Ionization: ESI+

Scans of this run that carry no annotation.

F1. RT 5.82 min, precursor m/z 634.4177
m/z 136.0752[9], 142.0877[12], 154.0854[46], 227.1238[14], 293.2081[11], 454.3509[100], 455.3529[16], 617.3998[10], 631.3777[10], 632.3401[12].

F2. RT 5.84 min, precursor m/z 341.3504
m/z 91.0522[10], 99.1184[6], 169.1043[4], 171.0130[5], 296.2943[100], 297.2957[10], 341.3536[64].

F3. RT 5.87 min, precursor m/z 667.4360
m/z 175.1147[2], 337.2009[2], 383.2263[2], 403.2066[2], 496.8041[2], 537.3005[3], 551.3249[4], 664.3831[4], 665.4193[29], 667.4399[100].

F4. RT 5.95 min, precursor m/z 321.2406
m/z 85.0649[8], 107.0950[8], 209.0400[11], 279.1587[10], 285.1690[8], 303.2203[8], 303.2500[11], 304.2241[11], 319.2218[23], 321.2391[100].

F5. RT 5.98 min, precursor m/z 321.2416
m/z 107.0871[18], 109.1024[10], 131.0876[10], 133.0831[10], 205.0943[11], 212.0147[12], 268.0792[9], 268.1325[10], 319.2221[17], 321.2398[100].

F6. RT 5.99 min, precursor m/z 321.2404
m/z 107.0510[9], 171.0983[5], 201.1124[7], 263.2359[7], 287.1416[6], 290.1534[5], 301.2734[6], 303.1959[5], 319.2161[12], 321.2382[100].

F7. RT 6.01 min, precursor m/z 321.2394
m/z 229.0738[5], 263.2342[8], 278.2238[10], 290.0983[6], 297.1073[6], 299.1443[7], 303.1523[6], 305.2488[6], 319.2257[21], 321.2391[100].

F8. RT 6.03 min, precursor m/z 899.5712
m/z 123.0785[14], 178.0829[7], 341.3531[8], 395.3202[12], 445.3010[7], 555.3381[8], 879.5129[8], 895.5156[8], 895.6060[11], 899.5681[100].

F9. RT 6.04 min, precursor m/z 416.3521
m/z 119.0835[12], 139.1128[7], 143.0868[7], 147.1170[7], 161.1356[8], 217.1663[6], 277.0039[6], 355.2981[7], 398.3069[6], 416.3560[100].

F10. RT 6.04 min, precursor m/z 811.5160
m/z 223.1336[5], 313.2770[5], 321.2393[6], 509.3173[6], 513.3175[5], 808.4573[9], 809.4719[8], 809.5198[6], 809.5813[7], 811.5212[100].

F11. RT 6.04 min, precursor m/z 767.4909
m/z 89.0610[5], 141.0831[6], 159.0924[5], 335.2172[5], 429.2503[5], 763.5258[8], 764.4233[6], 765.4402[21], 765.5233[5], 767.4911[100].

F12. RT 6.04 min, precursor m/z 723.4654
m/z 385.1762[11], 409.2659[4], 433.1894[6], 703.4751[4], 719.4966[5], 720.3884[4], 720.4440[4], 721.4092[8], 721.4333[9], 723.4642[100].

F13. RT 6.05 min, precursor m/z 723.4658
m/z 107.0830[5], 131.0719[5], 385.1776[10], 678.4097[5], 719.5010[4], 720.4078[7], 720.4755[5], 721.4041[8], 721.4485[7], 723.4631[100].

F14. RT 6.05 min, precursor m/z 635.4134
m/z 319.1926[7], 335.1233[21], 337.2028[11], 338.2142[7], 355.2102[9], 365.2552[8], 617.4338[6], 632.3845[8], 633.3692[11], 635.4113[100].

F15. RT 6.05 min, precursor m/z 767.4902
m/z 153.1013[7], 295.2112[5], 455.2892[6], 467.2802[6], 467.3089[8], 474.3523[6], 510.3709[6], 524.8195[6], 765.4503[34], 767.4900[100].

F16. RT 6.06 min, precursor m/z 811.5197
m/z 122.0686[8], 172.1108[7], 179.1505[8], 341.3513[12], 569.6790[8], 807.4613[9], 808.4928[8], 809.4314[14], 809.5151[18], 811.5153[100].

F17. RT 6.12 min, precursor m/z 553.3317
m/z 125.0923[20], 133.0881[21], 189.1096[23], 227.1985[39], 268.1666[18], 365.2346[23], 409.2203[20], 411.2012[19], 550.3525[19], 551.3456[100].

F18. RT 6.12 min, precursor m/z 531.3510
m/z 189.1113[17], 227.1282[23], 303.1900[15], 371.2424[24], 372.2461[20], 387.2313[19], 513.3367[19], 529.2976[26], 529.3520[64], 531.3453[100].

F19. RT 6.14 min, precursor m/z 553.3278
m/z 133.0811[7], 175.0939[6], 245.1325[6], 412.0015[5], 492.4418[6], 506.3295[7], 506.8199[7], 551.3235[18], 551.3564[24], 553.3207[100].

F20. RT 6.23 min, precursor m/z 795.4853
m/z 263.1266[9], 319.2255[38], 477.2985[15], 495.3065[45], 496.3136[26], 497.3251[25], 499.3649[7], 793.4213[8], 793.4721[8], 795.4836[100].

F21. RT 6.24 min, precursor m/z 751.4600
m/z 89.0604[5], 297.2374[4], 319.2231[5], 453.2936[11], 454.2934[5], 455.2898[7], 457.3306[4], 748.4475[4], 749.4404[21], 751.4604[100].

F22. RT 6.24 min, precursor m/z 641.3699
m/z 89.0629[7], 111.0781[6], 133.0891[6], 353.2015[9], 367.2579[6], 638.3773[9], 639.3309[14], 639.4089[69], 639.4717[7], 641.3693[100].

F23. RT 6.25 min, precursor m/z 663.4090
m/z 89.0617[4], 161.0883[4], 319.2268[4], 365.2199[5], 366.2699[4], 367.2176[3], 369.2455[6], 661.3847[7], 661.4368[7], 663.4049[100].

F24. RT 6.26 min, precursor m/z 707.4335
m/z 289.1874[3], 385.1846[3], 408.3085[3], 409.2729[5], 413.2596[4], 413.3315[3], 420.2373[3], 581.3297[5], 705.4258[10], 707.4341[100].

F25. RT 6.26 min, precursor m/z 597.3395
m/z 127.1084[4], 133.0821[6], 209.1301[5], 243.1548[5], 403.2840[6], 579.3929[5], 594.3683[5], 595.3828[57], 595.4412[8], 597.3452[100].

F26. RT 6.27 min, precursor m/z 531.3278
m/z 85.1032[2], 133.0832[4], 159.0774[2], 210.1155[2], 350.2148[2], 371.2560[2], 413.2660[3], 515.3394[2], 529.3470[23], 531.3309[100].

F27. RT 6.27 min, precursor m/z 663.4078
m/z 363.2447[3], 364.2534[4], 365.2298[5], 367.2165[5], 367.2559[3], 369.2402[6], 660.3737[3], 661.3875[5], 661.4472[4], 663.4095[100].

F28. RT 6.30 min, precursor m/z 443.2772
m/z 107.0846[2], 121.0988[3], 135.1181[2], 215.1431[2], 409.3463[2], 425.2757[2], 425.3348[2], 441.2640[2], 441.3261[4], 443.2765[100].

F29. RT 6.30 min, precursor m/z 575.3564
m/z 89.0595[2], 133.0869[3], 141.0897[2], 193.1242[2], 262.1316[2], 426.3087[2], 525.2820[2], 573.3437[3], 573.3815[2], 575.3578[100].

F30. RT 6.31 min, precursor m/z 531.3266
m/z 201.1384[2], 262.1853[2], 278.1424[2], 317.1985[2], 371.2567[3], 405.2635[2], 413.2669[2], 513.3120[2], 529.3477[19], 531.3286[100].

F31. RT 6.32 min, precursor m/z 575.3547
m/z 144.0783[4], 307.1556[3], 327.2155[2], 351.2020[2], 371.2192[3], 547.6552[3], 557.3493[3], 558.8509[2], 573.4119[3], 575.3547[100].

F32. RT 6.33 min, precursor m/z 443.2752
m/z 109.1044[4], 119.0848[5], 135.1157[3], 147.1106[3], 159.1180[3], 325.2494[4], 423.3232[3], 427.3564[7], 441.3342[9], 443.2783[100].

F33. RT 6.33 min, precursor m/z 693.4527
m/z 133.0863[4], 173.1222[3], 205.0096[4], 399.2496[20], 400.2511[4], 677.4251[4], 690.3979[4], 691.3688[7], 691.4333[11], 693.4535[100].

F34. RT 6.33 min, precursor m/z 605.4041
m/z 81.0718[3], 177.1099[3], 307.1542[3], 319.2233[3], 427.3537[5], 603.3193[4], 603.3519[6], 603.3826[8], 603.4289[3], 605.4011[100].

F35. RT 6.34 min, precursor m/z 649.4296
m/z 319.2249[12], 321.2368[3], 331.1791[3], 351.1890[3], 466.3114[3], 630.4515[2], 647.3645[8], 647.4051[13], 647.4564[5], 649.4281[100].

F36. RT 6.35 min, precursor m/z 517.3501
m/z 161.0937[2], 209.1559[2], 210.1195[2], 481.3509[2], 499.2953[2], 499.3517[2], 514.3584[11], 515.2618[3], 515.3696[10], 517.3510[100].

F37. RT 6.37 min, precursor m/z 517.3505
m/z 210.1082[1], 454.3165[2], 471.2890[1], 497.3692[2], 499.3369[1], 514.3583[8], 515.2346[1], 515.2832[2], 515.3625[15], 517.3498[100].

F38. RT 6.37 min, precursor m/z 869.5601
m/z 215.1107[2], 399.2450[2], 429.2968[2], 865.5195[2], 865.5961[4], 865.6526[2], 866.5208[2], 866.6246[2], 867.5334[2], 869.5571[100].

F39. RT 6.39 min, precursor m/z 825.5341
m/z 133.1032[2], 243.1128[2], 273.1871[2], 415.3272[2], 479.3232[2], 821.6048[3], 822.4456[2], 822.5815[2], 823.5132[3], 825.5317[100].

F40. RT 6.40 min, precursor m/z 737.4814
m/z 133.0823[1], 289.1842[1], 493.3382[1], 509.3201[1], 733.4132[2], 733.5275[2], 734.4348[3], 734.5272[2], 735.4235[4], 737.4817[100].

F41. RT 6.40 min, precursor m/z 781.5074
m/z 231.1416[2], 295.0548[2], 336.2506[2], 367.1929[2], 743.5162[2], 777.5045[2], 777.5513[4], 779.4455[3], 779.5616[2], 781.5079[100].

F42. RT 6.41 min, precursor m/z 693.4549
m/z 123.0813[1], 139.1052[1], 143.0804[2], 354.2068[1], 357.2216[2], 651.8619[1], 690.4356[1], 690.5297[2], 691.3988[5], 693.4559[100].

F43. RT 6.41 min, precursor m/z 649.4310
m/z 135.1178[2], 257.2126[1], 321.2397[3], 513.3326[2], 607.3234[2], 613.3327[2], 646.4160[3], 647.3361[2], 647.4178[14], 649.4299[100].

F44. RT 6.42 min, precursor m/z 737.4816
m/z 81.0696[2], 135.0818[2], 199.0871[2], 283.1583[2], 321.2438[2], 437.3077[2], 734.4207[5], 735.4179[4], 735.4685[4], 737.4818[100].

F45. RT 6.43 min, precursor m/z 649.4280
m/z 89.0574[2], 121.1033[1], 133.0879[1], 149.1345[2], 315.1874[1], 331.2254[1], 349.1863[1], 356.2309[1], 647.4195[9], 649.4294[100].

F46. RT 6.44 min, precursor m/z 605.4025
m/z 89.0598[1], 95.0835[1], 133.0900[1], 177.1167[1], 321.2396[2], 351.1804[1], 371.2981[1], 445.3558[1], 603.3822[3], 605.4031[100].

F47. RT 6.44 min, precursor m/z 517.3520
m/z 89.0605[1], 131.0655[1], 148.1206[1], 239.0854[1], 322.2373[1], 376.2112[1], 497.3567[2], 514.3547[5], 515.3660[11], 517.3513[100].

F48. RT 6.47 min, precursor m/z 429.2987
m/z 109.1003[3], 185.1357[3], 259.1635[5], 309.2512[3], 309.2842[4], 369.2931[3], 411.3596[3], 427.2763[6], 427.3208[4], 429.2995[100].

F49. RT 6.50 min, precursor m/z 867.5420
m/z 287.1460[4], 369.3875[6], 429.2950[6], 497.3799[4], 507.3202[4], 863.5558[7], 863.6147[4], 864.6111[3], 865.5524[5], 867.5424[100].

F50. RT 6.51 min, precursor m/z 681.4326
m/z 133.0848[3], 171.1146[3], 321.2350[3], 339.2286[4], 351.1790[3], 385.2706[4], 493.3226[9], 678.4143[4], 679.4313[15], 681.4336[100].

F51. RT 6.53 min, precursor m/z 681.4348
m/z 113.0945[2], 293.2172[3], 355.2164[3], 493.3367[5], 494.3032[2], 494.3403[2], 535.3311[2], 677.4278[3], 679.4352[10], 681.4334[100].

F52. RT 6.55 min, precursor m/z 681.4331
m/z 321.2462[3], 322.2417[2], 351.2491[2], 380.2236[3], 381.2444[3], 493.3344[5], 495.3440[2], 678.4201[5], 679.4388[14], 681.4333[100].

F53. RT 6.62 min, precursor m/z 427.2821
m/z 81.0699[6], 109.0991[5], 137.1350[5], 145.1065[4], 257.1905[4], 409.3454[4], 411.3601[6], 425.3036[7], 425.3359[7], 427.2795[100].

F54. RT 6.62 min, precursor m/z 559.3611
m/z 111.1142[3], 369.2626[4], 372.3016[3], 383.3322[20], 384.3336[3], 539.3337[3], 539.3972[3], 557.3477[4], 557.4307[4], 559.3588[100].

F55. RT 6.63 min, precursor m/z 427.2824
m/z 95.0877[2], 312.2042[3], 369.2455[2], 389.3098[2], 407.3211[3], 410.3549[2], 411.3603[2], 425.3077[3], 425.3377[4], 427.2821[100].

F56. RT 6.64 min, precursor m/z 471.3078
m/z 121.1018[4], 135.1221[4], 164.1516[3], 199.1087[3], 215.1749[4], 451.3310[8], 453.3307[7], 455.3514[6], 469.3231[6], 471.3084[100].

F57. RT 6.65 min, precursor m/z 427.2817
m/z 95.0847[4], 157.1006[4], 201.1394[4], 311.2937[5], 393.3530[5], 407.3119[7], 411.3598[5], 425.3052[8], 425.3410[6], 427.2835[100].

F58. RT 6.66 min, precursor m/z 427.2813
m/z 95.0851[8], 109.0991[3], 121.0991[4], 123.1158[5], 157.1014[3], 171.1131[4], 408.3675[4], 409.3427[5], 425.3077[4], 427.2829[100].

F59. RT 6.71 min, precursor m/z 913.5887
m/z 317.1342[5], 369.3780[6], 405.2721[6], 444.3474[5], 489.3129[6], 497.3365[6], 544.7664[6], 896.4884[5], 911.5231[7], 913.5885[100].

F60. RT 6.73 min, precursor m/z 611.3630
m/z 133.0860[10], 135.0822[6], 177.1102[10], 276.1609[7], 327.2049[7], 435.3213[8], 608.4125[10], 608.8503[10], 609.3954[10], 611.3598[100].

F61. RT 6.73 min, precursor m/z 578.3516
m/z 89.0598[19], 133.0848[11], 166.0946[14], 177.1145[8], 232.1295[13], 395.3622[15], 575.4133[47], 576.3516[9], 576.4106[25], 578.3553[100].

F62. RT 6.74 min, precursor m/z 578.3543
m/z 133.0945[11], 232.1301[7], 413.3799[7], 574.8347[7], 575.3463[24], 575.4095[56], 575.8712[10], 576.3786[20], 576.4115[20], 578.3539[100].

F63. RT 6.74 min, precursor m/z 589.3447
m/z 133.0870[6], 177.1130[13], 298.1660[7], 409.3466[6], 578.3505[13], 585.8395[9], 586.3464[8], 586.8453[5], 587.3595[25], 589.3456[100].

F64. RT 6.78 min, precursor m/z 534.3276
m/z 89.0609[9], 147.0778[6], 177.1089[12], 513.3528[6], 531.3304[17], 531.3809[31], 531.7961[7], 532.3331[6], 532.3764[11], 534.3271[100].

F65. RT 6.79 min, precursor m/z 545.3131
m/z 369.1689[9], 397.1998[4], 411.1803[4], 483.3105[22], 484.3138[10], 527.3001[100], 528.3028[33], 529.3060[6].

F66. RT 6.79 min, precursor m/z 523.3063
m/z 89.0574[11], 133.0679[10], 133.0872[9], 166.0878[7], 177.1116[12], 210.1157[8], 323.2339[10], 483.3120[13], 520.3760[8], 523.3074[100].

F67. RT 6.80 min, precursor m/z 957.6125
m/z 89.0621[2], 133.0866[2], 479.3134[1], 482.3632[1], 497.3561[2], 513.3507[2], 953.6517[3], 954.6233[1], 955.6092[2], 957.6119[100].

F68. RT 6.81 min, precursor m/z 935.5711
m/z 87.0427[1], 133.0875[2], 479.3157[2], 481.3234[1], 567.2930[2], 917.6179[2], 931.6181[4], 932.6287[2], 933.5546[2], 935.5702[100].

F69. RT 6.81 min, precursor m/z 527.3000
m/z 189.1129[14], 369.1665[14], 483.3125[31], 483.3945[10], 484.3155[16], 523.8032[27], 524.3095[45], 525.2853[12], 525.3234[25], 527.3049[100].

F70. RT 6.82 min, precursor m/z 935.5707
m/z 89.0587[2], 133.0847[1], 479.3332[1], 495.3435[1], 931.5571[1], 931.6194[3], 932.6124[2], 933.5761[3], 933.6429[1], 935.5702[100].

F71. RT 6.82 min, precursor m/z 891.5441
m/z 89.0580[1], 131.0789[1], 135.0816[1], 177.1098[1], 873.5955[1], 887.5764[2], 888.5999[2], 889.4956[1], 889.5621[4], 891.5451[100].

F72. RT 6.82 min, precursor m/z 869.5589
m/z 133.0985[2], 135.0771[1], 177.1134[1], 271.1549[1], 381.2781[1], 455.3267[1], 865.6046[2], 866.5975[2], 867.5512[1], 869.5608[100].

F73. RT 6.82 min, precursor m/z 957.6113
m/z 477.3583[1], 479.3115[3], 481.3632[2], 497.3485[2], 509.3192[2], 513.3456[2], 953.5615[2], 953.6505[2], 954.6334[3], 957.6100[100].

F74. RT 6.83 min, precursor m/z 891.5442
m/z 177.1133[1], 287.1461[1], 369.3866[1], 473.3182[1], 873.5900[2], 874.5966[1], 887.5870[2], 888.5889[3], 889.5704[2], 891.5457[100].

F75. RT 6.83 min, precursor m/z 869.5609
m/z 89.0594[1], 133.0845[1], 133.1023[2], 177.1118[1], 399.2748[1], 865.5250[1], 865.6171[3], 866.5947[2], 867.6072[1], 869.5597[100].

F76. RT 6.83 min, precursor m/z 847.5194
m/z 133.0830[1], 173.0924[1], 271.1501[1], 381.2616[1], 830.5609[1], 831.5660[1], 843.5594[4], 844.5707[2], 845.4944[1], 847.5170[100].

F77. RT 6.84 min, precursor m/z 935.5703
m/z 221.1371[1], 459.3388[2], 497.3653[2], 917.6262[2], 918.6229[2], 931.6168[6], 932.5665[2], 933.5456[1], 933.6000[1], 935.5718[100].

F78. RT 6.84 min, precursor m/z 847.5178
m/z 87.0441[1], 133.0833[1], 177.1142[1], 826.5474[1], 829.5624[2], 830.5558[1], 843.5663[3], 844.5770[1], 845.5621[1], 847.5179[100].

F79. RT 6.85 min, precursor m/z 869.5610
m/z 89.0592[1], 121.0641[1], 133.0884[2], 147.0802[1], 177.1131[1], 323.2311[1], 865.6060[1], 866.6415[1], 867.6071[1], 869.5588[100].

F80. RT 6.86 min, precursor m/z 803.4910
m/z 89.0606[1], 785.5319[1], 786.5478[1], 787.5470[1], 799.5360[2], 800.4769[1], 800.5356[1], 801.5125[1], 801.5591[1], 803.4919[100].

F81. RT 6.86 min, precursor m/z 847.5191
m/z 133.0852[2], 159.1150[1], 435.2732[1], 829.5693[1], 830.5600[1], 843.4863[1], 843.5641[3], 844.5798[2], 845.5418[1], 847.5172[100].

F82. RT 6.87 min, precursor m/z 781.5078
m/z 89.0579[1], 133.0904[2], 177.1103[1], 178.1150[1], 367.2586[1], 777.5506[1], 778.5442[1], 779.5006[1], 779.5585[1], 781.5082[100].

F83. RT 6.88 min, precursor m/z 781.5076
m/z 87.0452[1], 89.0594[2], 133.0836[2], 177.1128[1], 221.1396[1], 265.1654[1], 367.2621[1], 777.5639[2], 778.5594[1], 781.5076[100].

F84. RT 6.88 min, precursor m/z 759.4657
m/z 89.0599[1], 133.0844[1], 135.0780[1], 177.1140[1], 741.4724[1], 742.5250[1], 755.5154[1], 756.5106[1], 757.4542[1], 759.4651[100].

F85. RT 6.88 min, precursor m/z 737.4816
m/z 89.0585[2], 133.0851[2], 177.1159[1], 243.1248[1], 323.2392[1], 455.3184[1], 734.5349[1], 735.4548[2], 735.5215[2], 737.4803[100].

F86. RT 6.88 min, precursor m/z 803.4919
m/z 89.0578[1], 133.0901[1], 171.0665[1], 175.1001[1], 191.1059[1], 711.4547[1], 785.5427[1], 799.5425[3], 800.5356[2], 803.4908[100].

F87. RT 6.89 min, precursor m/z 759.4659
m/z 89.0595[1], 133.0840[1], 177.1155[1], 283.2638[1], 741.5106[2], 755.5156[1], 756.5132[2], 757.4410[1], 757.5220[1], 759.4638[100].

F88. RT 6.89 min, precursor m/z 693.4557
m/z 89.0594[1], 133.0666[2], 133.0872[1], 133.1007[1], 177.1122[1], 349.2563[1], 367.2602[1], 675.4414[1], 691.4410[1], 693.4552[100].

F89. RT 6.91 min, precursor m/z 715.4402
m/z 243.1207[1], 327.2660[1], 371.2940[1], 389.3091[1], 697.4813[3], 698.4990[1], 711.4684[1], 712.4833[1], 713.4175[1], 715.4396[100].

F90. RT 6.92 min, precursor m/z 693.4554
m/z 89.0591[2], 119.0864[1], 133.0857[2], 133.0999[2], 177.1107[1], 184.0762[1], 225.1289[1], 690.5087[1], 691.4232[1], 693.4545[100].

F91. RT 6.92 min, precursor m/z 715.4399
m/z 177.1102[1], 389.3049[1], 433.3273[1], 459.3560[1], 697.4893[2], 698.4747[1], 698.5074[1], 712.4680[1], 712.5034[1], 715.4402[100].

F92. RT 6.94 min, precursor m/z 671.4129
m/z 89.0590[1], 133.0849[1], 184.0734[1], 459.3524[1], 653.4584[2], 654.4602[1], 668.4519[1], 669.3950[1], 669.4419[1], 671.4128[100].

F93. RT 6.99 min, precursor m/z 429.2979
m/z 133.0685[2], 133.0846[2], 133.1008[2], 135.1154[1], 243.1714[2], 273.2226[2], 381.3185[12], 382.3158[3], 427.3200[30], 429.2981[100].

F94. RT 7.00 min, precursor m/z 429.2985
m/z 89.0596[2], 119.0837[1], 133.0957[2], 135.0805[1], 243.1747[2], 367.2629[2], 381.3150[7], 382.3193[2], 427.3220[29], 429.2978[100].

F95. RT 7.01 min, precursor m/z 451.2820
m/z 449.3032[100], 451.2825[72].

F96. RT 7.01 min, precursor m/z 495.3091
m/z 89.0590[1], 133.0635[1], 133.0995[1], 389.3054[1], 451.3061[1], 475.3313[1], 477.3632[1], 492.3274[1], 493.3286[12], 495.3079[100].

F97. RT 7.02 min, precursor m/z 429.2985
m/z 133.0862[2], 133.1000[1], 243.1747[2], 273.2206[2], 367.2615[1], 381.3163[10], 382.3202[4], 411.3351[1], 427.3208[29], 429.2981[100].

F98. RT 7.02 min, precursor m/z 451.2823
m/z 449.3024[100], 451.2816[71].

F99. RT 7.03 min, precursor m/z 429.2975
m/z 133.0824[3], 133.1028[2], 135.0841[4], 323.2378[2], 340.2771[4], 341.2766[2], 381.3138[10], 409.3075[3], 427.3206[34], 429.2981[100].

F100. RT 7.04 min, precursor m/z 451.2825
m/z 437.3395[5], 449.3029[100], 451.2824[73].

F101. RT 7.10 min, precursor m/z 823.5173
m/z 184.0669[8], 467.3133[5], 477.3272[7], 479.3608[5], 480.3661[4], 493.3248[5], 495.3410[5], 820.4933[5], 821.5278[13], 823.5200[100].

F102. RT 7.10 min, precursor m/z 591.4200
m/z 411.3633[100], 412.3662[34], 413.3731[5], 429.3763[7], 589.4242[23], 591.4282[13].

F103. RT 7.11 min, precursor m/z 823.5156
m/z 449.2978[8], 458.3233[4], 477.3302[12], 493.3505[6], 819.5088[5], 820.4922[4], 820.5463[6], 821.4866[7], 821.5642[12], 823.5156[100].

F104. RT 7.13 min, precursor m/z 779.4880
m/z 183.0844[4], 436.3361[4], 449.3053[7], 450.3058[8], 479.3264[6], 479.3593[6], 776.5530[6], 777.4747[6], 777.5134[7], 779.4936[100].

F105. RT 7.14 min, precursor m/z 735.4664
m/z 258.1595[3], 399.1844[3], 437.2029[3], 545.3272[3], 719.4622[4], 731.4529[4], 732.4576[6], 733.4550[28], 733.5220[3], 735.4633[100].

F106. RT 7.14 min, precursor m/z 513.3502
m/z 387.2396[6], 397.2689[50], 398.2701[15], 439.2799[8], 455.3080[16], 456.3232[8], 493.3281[9], 495.3477[7], 511.3365[47], 513.3541[100].

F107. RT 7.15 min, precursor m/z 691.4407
m/z 89.0578[2], 209.1164[2], 315.1695[2], 491.2949[3], 505.3441[2], 601.4402[2], 688.4266[4], 689.4192[6], 689.4543[7], 691.4404[100].

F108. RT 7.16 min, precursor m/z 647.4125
m/z 191.1438[3], 313.1794[3], 457.3367[3], 609.4138[3], 627.4644[3], 644.4026[3], 645.0685[3], 645.3878[8], 645.4481[9], 647.4126[100].

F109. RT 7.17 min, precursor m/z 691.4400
m/z 184.0720[5], 217.1313[2], 236.1363[2], 242.1145[2], 456.3603[2], 688.4308[3], 688.4763[3], 689.0946[3], 689.4294[16], 691.4424[100].

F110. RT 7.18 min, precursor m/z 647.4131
m/z 133.0861[3], 217.1189[2], 232.1335[3], 276.1561[2], 319.2268[2], 611.3486[2], 644.3856[3], 645.0851[6], 645.4203[6], 647.4124[100].

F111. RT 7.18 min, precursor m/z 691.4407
m/z 274.1817[3], 385.1931[3], 411.2509[4], 443.1739[3], 474.3383[5], 485.3268[4], 688.4651[8], 689.3644[4], 689.4358[9], 691.4366[100].

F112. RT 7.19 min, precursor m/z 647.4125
m/z 143.1088[3], 184.0715[4], 300.2368[3], 331.1956[3], 366.2654[4], 564.9869[3], 644.0076[3], 645.4285[8], 645.4757[5], 647.4100[100].

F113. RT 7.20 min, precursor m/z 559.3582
m/z 139.0670[2], 245.2281[2], 282.2636[2], 315.1891[2], 357.0486[2], 363.3088[2], 457.9968[2], 516.3471[2], 557.3402[8], 559.3617[100].

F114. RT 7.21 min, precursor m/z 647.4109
m/z 161.1354[6], 166.0882[8], 184.0766[9], 254.1371[7], 644.4574[5], 644.8850[5], 645.0680[5], 645.4189[5], 645.7469[6], 647.4103[100].

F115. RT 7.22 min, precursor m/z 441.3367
m/z 203.1815[6], 217.1593[5], 285.1893[12], 353.2832[7], 423.3265[100], 424.3294[25], 425.3375[6], 439.3112[14], 439.3529[10], 441.3395[77].

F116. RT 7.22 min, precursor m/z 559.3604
m/z 86.0950[2], 133.0894[3], 143.0915[2], 281.2947[2], 282.2794[3], 325.3039[2], 523.3903[2], 556.4119[3], 557.3938[9], 559.3586[100].

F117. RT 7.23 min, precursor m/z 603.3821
m/z 133.0853[4], 166.0936[5], 276.1521[3], 339.8945[3], 596.0540[3], 599.8730[3], 600.3903[4], 601.0482[5], 601.4019[8], 603.3852[100].

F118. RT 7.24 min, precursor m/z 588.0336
m/z 89.0586[10], 133.0857[15], 177.1079[8], 210.1178[7], 232.1264[8], 254.1426[7], 309.1740[7], 585.4014[8], 586.3586[11], 588.0301[100].
